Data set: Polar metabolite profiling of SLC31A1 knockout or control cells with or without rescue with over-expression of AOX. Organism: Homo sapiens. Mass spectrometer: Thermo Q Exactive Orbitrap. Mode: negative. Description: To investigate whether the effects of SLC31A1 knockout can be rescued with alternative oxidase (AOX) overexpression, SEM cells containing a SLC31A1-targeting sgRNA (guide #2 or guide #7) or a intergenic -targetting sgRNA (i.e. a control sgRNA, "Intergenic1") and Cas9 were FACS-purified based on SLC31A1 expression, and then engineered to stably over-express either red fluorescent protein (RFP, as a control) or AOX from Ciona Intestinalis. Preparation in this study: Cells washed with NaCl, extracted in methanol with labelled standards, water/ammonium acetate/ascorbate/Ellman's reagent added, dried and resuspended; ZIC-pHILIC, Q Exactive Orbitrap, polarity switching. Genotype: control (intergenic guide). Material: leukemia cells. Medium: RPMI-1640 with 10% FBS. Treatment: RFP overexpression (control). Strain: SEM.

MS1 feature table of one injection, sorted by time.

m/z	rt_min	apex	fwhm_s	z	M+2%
238.065	8.43	9.5e4	14	-	-
241.036	8.43	9.4e4	9	-	-
294.055	8.43	7.5e4	8	-	-
451.093	8.43	7.2e4	19	-	-
168.013	8.46	7.2e5	15	-	-
165.031	8.46	5.0e5	12	-	-
165.096	8.46	5.0e5	6	-	-
263.089	8.46	3.4e5	24	1	-
122.025	8.46	2.9e5	37	-	-
234.062	8.46	2.6e5	33	-	-
143.108	8.46	2.2e5	30	-	-
279.072	8.46	1.8e5	27	-	-
290.100	8.46	1.5e5	16	-	-
222.999	8.46	1.2e5	9	-	-
309.083	8.46	9.9e4	8	-	-
353.090	8.46	9.6e4	9	-	-
216.015	8.46	9.5e4	20	-	-
156.031	8.46	9.0e4	15	-	-
356.084	8.46	8.3e4	7	-	-
246.062	8.46	7.7e4	4	-	-
475.067	8.46	6.6e4	10	-	-
353.071	8.48	4.6e5	11	-	-
155.000	8.48	8.0e5	46	-	-
123.061	8.48	2.5e5	13	-	-
110.025	8.48	2.1e5	30	-	-
96.009	8.48	1.5e5	25	-	-
196.055	8.48	1.5e5	25	-	-
355.034	8.48	1.4e5	10	-	-
463.110	8.48	1.3e5	17	-	-
93.035	8.48	1.3e5	24	-	-
411.097	8.48	1.3e5	27	-	-
130.999	8.48	1.3e5	12	-	-
144.031	8.48	1.1e5	13	-	-
368.090	8.48	1.1e5	14	-	-
192.040	8.48	9.9e4	12	-	-
230.986	8.48	9.5e4	4	-	-
333.084	8.48	8.2e4	4	-	-
431.064	8.48	8.0e4	10	-	-
303.466	8.48	7.9e4	4	-	-
317.051	8.48	7.4e4	19	-	-
519.101	8.48	7.3e4	12	-	-
291.072	8.51	7.0e5	27	-	-
221.030	8.51	2.2e5	9	-	-
269.014	8.51	2.2e5	14	-	-
193.036	8.51	2.1e5	19	-	-
207.051	8.51	2.0e5	18	-	-
199.171	8.51	1.4e5	16	-	-
237.125	8.51	1.3e5	33	-	-
378.066	8.51	1.2e5	13	-	-
369.068	8.51	1.2e5	5	-	-
118.030	8.51	1.2e5	12	-	-
157.051	8.51	1.1e5	13	-	-
451.023	8.51	1.0e5	9	-	-
135.073	8.51	9.6e4	6	-	-
124.988	8.51	9.3e4	9	-	-
521.115	8.51	9.2e4	13	-	-
369.045	8.51	8.1e4	7	-	-
159.066	8.51	8.0e4	6	-	-
429.090	8.51	6.9e4	10	-	-
255.062	8.51	6.8e4	7	-	-
369.085	8.53	3.4e5	13	-	-
469.102	8.53	6.7e4	9	-	-
357.068	8.53	6.6e5	13	1	-
331.088	8.53	4.9e5	11	-	-
145.062	8.53	3.4e5	9	-	-
187.022	8.53	2.8e5	12	-	-
248.974	8.53	2.6e5	7	-	-
329.073	8.53	2.5e5	9	-	-
345.068	8.53	2.2e5	13	-	-
233.067	8.53	2.0e5	15	-	-
364.069	8.53	1.4e5	16	-	-
123.056	8.53	1.4e5	18	-	-
497.096	8.53	1.1e5	13	-	-
199.025	8.53	1.0e5	12	-	-
185.046	8.53	9.1e4	6	-	-
200.986	8.53	7.9e4	9	-	-
238.979	8.53	7.9e4	10	-	-
408.086	8.53	6.8e4	12	-	-
320.082	8.53	6.5e4	4	-	-
213.982	8.56	4.2e5	39	-	-
95.980	8.56	2.2e5	27	-	-
401.058	8.56	1.4e5	12	-	-
435.094	8.56	1.3e5	7	-	-
301.057	8.56	7.9e4	9	-	-
350.976	8.56	7.2e4	4	-	-
293.088	8.56	6.8e4	3	-	-
373.099	8.56	6.7e4	4	-	-
119.035	8.58	1.3e6	7	-	-
439.149	8.58	6.0e5	10	1	3
353.054	8.58	5.2e5	34	-	-
439.091	8.58	4.3e5	11	1	-
419.064	8.58	4.3e5	10	1	-
242.080	8.58	3.7e5	7	-	-
333.046	8.58	3.1e5	20	-	-
381.085	8.58	3.1e5	10	1	-
266.060	8.58	2.9e5	19	-	-
135.056	8.58	1.8e5	31	-	-
418.068	8.58	1.7e5	3	-	-
84.009	8.58	1.6e5	7	-	-
198.986	8.58	1.2e5	19	-	-
438.095	8.58	1.2e5	13	-	-
167.035	8.58	1.1e5	6	-	-
173.046	8.58	1.1e5	12	-	-
121.041	8.58	1.1e5	10	-	-
428.096	8.58	1.1e5	13	-	-
417.069	8.58	1.0e5	6	-	-
248.050	8.58	9.4e4	4	-	-
381.032	8.58	8.9e4	7	-	-
351.075	8.58	8.5e4	4	-	-
399.024	8.58	7.1e4	4	-	-
275.092	8.58	6.6e4	58	-	-
263.022	8.58	6.5e4	6	-	-
422.144	8.60	1.8e5	9	1	-
609.115	8.60	7.9e4	10	-	-
163.074	8.61	4.4e5	15	-	-
383.047	8.61	4.2e5	10	-	-
154.062	8.61	3.4e5	16	-	-
223.046	8.61	3.0e5	13	-	-
460.079	8.61	2.3e5	15	-	-
151.051	8.61	2.0e5	10	-	-
127.999	8.61	1.8e5	34	-	-
171.103	8.61	1.6e5	6	-	-
199.991	8.61	1.5e5	7	-	-
205.036	8.61	1.5e5	7	-	-
143.072	8.61	1.4e5	25	-	-
215.033	8.61	1.3e5	6	-	-
380.091	8.61	1.0e5	27	-	-
245.078	8.61	8.3e4	12	-	-
383.986	8.61	6.7e4	13	-	-
448.123	8.63	8.7e4	9	-	-
152.989	8.63	5.4e5	33	-	-
292.073	8.63	2.1e5	10	-	-
145.060	8.63	1.8e5	6	-	-
191.039	8.63	1.6e5	6	-	-
108.004	8.63	1.6e5	30	-	-
126.020	8.63	1.4e5	9	-	-
379.051	8.63	1.2e5	16	-	-
227.202	8.63	9.7e4	27	-	-
402.117	8.63	8.3e4	9	-	-
420.128	8.63	8.1e4	7	-	-
347.026	8.63	7.7e4	21	-	-
318.097	8.65	6.4e5	10	1	-
664.120	8.65	5.3e5	12	1	-
256.096	8.65	3.1e5	12	1	-
263.041	8.65	2.6e5	18	-	-
229.083	8.65	1.5e5	15	-	-
331.556	8.65	6.7e4	7	-	-
171.007	8.66	1.2e6	10	-	-
461.075	8.66	7.3e5	13	1	-
364.057	8.66	6.2e5	15	-	-
383.065	8.66	4.5e5	16	-	-
363.057	8.66	4.5e5	10	-	-
369.004	8.66	2.2e5	13	1	-
197.022	8.66	2.1e5	9	-	-
379.069	8.66	2.1e5	4	-	-
321.082	8.66	1.8e5	16	-	-
96.977	8.66	1.5e5	10	-	-
86.025	8.66	1.4e5	9	-	-
371.084	8.66	1.2e5	6	-	-
381.049	8.66	1.2e5	6	-	-
102.028	8.66	1.2e5	7	-	-
251.041	8.66	9.5e4	4	-	-
390.038	8.66	9.2e4	4	-	-
465.070	8.66	9.2e4	4	-	-
294.070	8.66	9.1e4	9	-	-
362.042	8.66	8.2e4	9	-	-
344.047	8.66	7.7e4	15	-	-
513.089	8.66	7.7e4	15	-	-
377.054	8.66	7.6e4	6	-	-
317.033	8.66	7.3e4	6	-	-
361.042	8.66	7.3e4	3	-	-
267.061	8.66	7.3e4	13	-	-
408.060	8.66	6.8e4	4	-	-
316.117	8.66	6.6e4	4	-	-
322.080	8.66	6.5e4	6	-	-
319.048	8.68	5.2e5	6	-	-
318.052	8.68	2.0e5	6	-	-
102.020	8.68	4.3e5	42	-	-
165.020	8.68	4.2e5	39	-	-
106.996	8.68	4.1e5	33	-	-
76.970	8.68	3.4e5	39	-	-
157.124	8.68	3.3e5	31	-	-
405.068	8.68	2.7e5	10	1	14
115.040	8.68	2.4e5	33	-	-
346.047	8.68	2.0e5	4	-	-
148.033	8.68	1.7e5	13	-	-
331.050	8.68	1.7e5	9	-	-
391.053	8.68	1.6e5	10	-	-
289.057	8.68	1.1e5	19	-	-
280.983	8.68	1.0e5	4	-	-
232.984	8.68	9.9e4	4	-	-
448.079	8.68	8.5e4	10	-	-
277.145	8.68	8.4e4	4	-	-
374.082	8.68	8.2e4	13	-	-
241.217	8.68	7.8e4	4	-	-
325.185	8.68	7.4e4	4	-	-
348.063	8.70	1.1e6	5	-	-
353.993	8.70	5.5e5	12	1	-
343.043	8.71	6.8e5	12	-	-
432.128	8.71	6.3e5	10	1	-
